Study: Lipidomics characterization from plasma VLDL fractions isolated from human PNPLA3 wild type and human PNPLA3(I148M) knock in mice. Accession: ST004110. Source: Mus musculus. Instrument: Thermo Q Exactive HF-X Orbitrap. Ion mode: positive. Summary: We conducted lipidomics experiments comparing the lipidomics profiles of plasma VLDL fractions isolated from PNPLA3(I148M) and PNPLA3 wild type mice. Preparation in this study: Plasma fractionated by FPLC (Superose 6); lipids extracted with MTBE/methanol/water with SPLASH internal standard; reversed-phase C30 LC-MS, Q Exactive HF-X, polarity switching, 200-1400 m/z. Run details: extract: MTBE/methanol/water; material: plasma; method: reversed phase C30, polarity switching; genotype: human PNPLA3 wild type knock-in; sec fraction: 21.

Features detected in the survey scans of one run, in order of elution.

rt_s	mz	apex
757	204.124	1.2e5
757	280.097	1.1e5
758	252.145	1.5e5
758	204.159	1.3e5
759	226.951	2.1e5
759	577.567	1.2e5
759	283.224	1.8e5
759	281.172	1.6e5
759	410.762	1.1e5
760	319.284	1.9e5
760	353.193	1.3e5
760	224.150	1.2e5
761	321.264	1.1e5
761	551.241	1.1e5
762	242.035	1.7e5
762	248.124	1.6e5
762	330.031	1.3e5
763	207.124	3.0e5
763	290.234	1.6e5
763	830.567	1.4e5
763	210.160	1.3e5
763	235.192	1.1e5
763	392.288	1.1e5
764	328.254	3.1e5
764	546.286	1.1e5
766	237.134	1.9e5
766	820.589	1.9e5
766	233.154	1.3e5
766	542.427	1.3e5
766	563.534	1.3e5
766	219.086	1.2e5
766	429.319	1.1e5
766	295.249	1.1e5
767	656.525	1.4e5
767	356.285	1.4e5
767	228.117	1.4e5
767	293.209	1.2e5
767	476.307	1.2e5
767	421.352	1.2e5
767	222.135	1.2e5
767	271.177	1.1e5
768	730.663	2.3e5
768	726.612	2.2e5
768	469.393	1.7e5
768	283.213	1.5e5
768	293.270	1.3e5
768	798.721	1.3e5
768	815.717	1.2e5
769	725.688	1.8e5
769	255.218	1.8e5
770	651.567	3.1e5
770	398.762	2.0e5
770	719.650	1.6e5
770	231.159	1.4e5
770	249.146	1.4e5
770	335.219	1.3e5
771	746.661	2.4e5
771	706.594	2.0e5
771	790.588	1.8e5
771	313.117	1.7e5
771	323.219	1.4e5
771	685.589	1.3e5
772	363.310	2.0e5
772	740.578	2.0e5
772	770.062	1.8e5
772	385.293	1.5e5
772	848.540	1.3e5
772	311.256	1.2e5
773	241.202	3.2e5
773	231.135	1.7e5
773	248.135	1.6e5
773	541.451	1.4e5
773	212.176	1.3e5
773	685.659	1.2e5
773	235.191	1.1e5
774	721.508	4.4e5
774	776.548	4.0e5
774	838.594	3.2e5
774	701.410	2.9e5
774	722.589	2.9e5
774	210.179	2.0e5
774	683.491	1.5e5
774	309.167	1.4e5
774	266.147	1.4e5
774	226.012	1.2e5
774	802.498	3.6e5
774	740.523	3.5e5
774	283.187	1.4e5
774	210.160	1.3e5
775	834.607	1.6e5
776	687.443	4.0e5
776	709.516	2.2e5
776	721.621	1.5e5
776	241.070	1.3e5
777	708.512	2.8e5
777	778.555	2.0e5
777	734.510	1.9e5
777	585.477	1.5e5
777	214.180	1.4e5
777	497.425	1.3e5
777	607.391	1.3e5
777	496.386	1.1e5
777	267.193	1.0e5
778	455.377	1.6e5
778	702.414	1.4e5
778	266.197	1.2e5
778	835.609	1.1e5
778	246.121	1.1e5
779	820.557	1.3e5
779	279.157	1.2e5
779	207.085	1.2e5
779	266.139	1.1e5
780	766.539	3.4e5
780	737.510	2.1e5
780	722.503	1.7e5
780	790.579	1.5e5
780	287.147	1.4e5
781	733.507	2.9e5
781	792.543	2.9e5
781	750.525	1.4e5
781	452.358	1.3e5
781	803.501	1.1e5
782	819.555	2.5e5
782	722.529	2.4e5
782	365.192	1.3e5
782	309.131	1.2e5
782	295.249	1.2e5
782	251.223	1.2e5
782	717.614	1.1e5
782	343.224	1.1e5
782	736.507	4.8e5
782	833.570	3.4e5
782	699.640	2.1e5
782	255.075	1.4e5
782	271.188	1.3e5
782	665.600	1.2e5
782	637.625	1.2e5
782	557.446	1.2e5
782	280.176	1.1e5
782	364.305	1.0e5
783	263.125	2.4e5
783	311.256	1.4e5
783	287.183	1.2e5
784	236.187	2.5e5
784	793.545	1.7e5
784	457.277	1.6e5
784	339.214	1.3e5
785	653.570	2.5e5
785	277.069	1.8e5
785	268.176	1.7e5
785	268.102	1.3e5
785	216.146	1.1e5
786	269.172	2.4e5
786	432.281	1.4e5
786	224.150	1.3e5
786	533.541	1.2e5
788	820.589	3.3e5
788	229.166	2.2e5
788	421.352	1.2e5
789	409.255	1.6e5
789	638.609	1.5e5
789	339.051	1.2e5
790	215.175	1.4e5
790	739.573	3.5e5
791	754.012	3.4e5
791	796.584	3.1e5
791	716.522	3.0e5
791	761.688	2.4e5
791	821.589	2.1e5
791	381.149	2.1e5
791	204.117	1.8e5
791	408.332	1.6e5
791	244.141	1.5e5
792	1140.905	4.5e5
792	224.882	4.0e5
792	911.572	3.5e5
792	466.405	3.2e5
792	437.361	2.4e5
792	550.539	1.6e5
792	301.488	1.5e5
793	797.649	5.6e5
793	753.236	5.4e5
793	396.284	4.5e5
793	1151.899	4.5e5
793	912.581	3.6e5
793	891.653	3.6e5
793	542.427	2.0e5
793	265.003	1.9e5
793	265.091	1.8e5
794	615.488	2.8e5
794	745.694	2.6e5
794	785.686	2.5e5
794	679.636	1.5e5
795	294.155	1.9e5
795	280.097	1.8e5
795	420.332	1.7e5
795	226.012	1.6e5
796	746.567	5.1e5
796	753.763	3.5e5
796	717.614	1.8e5
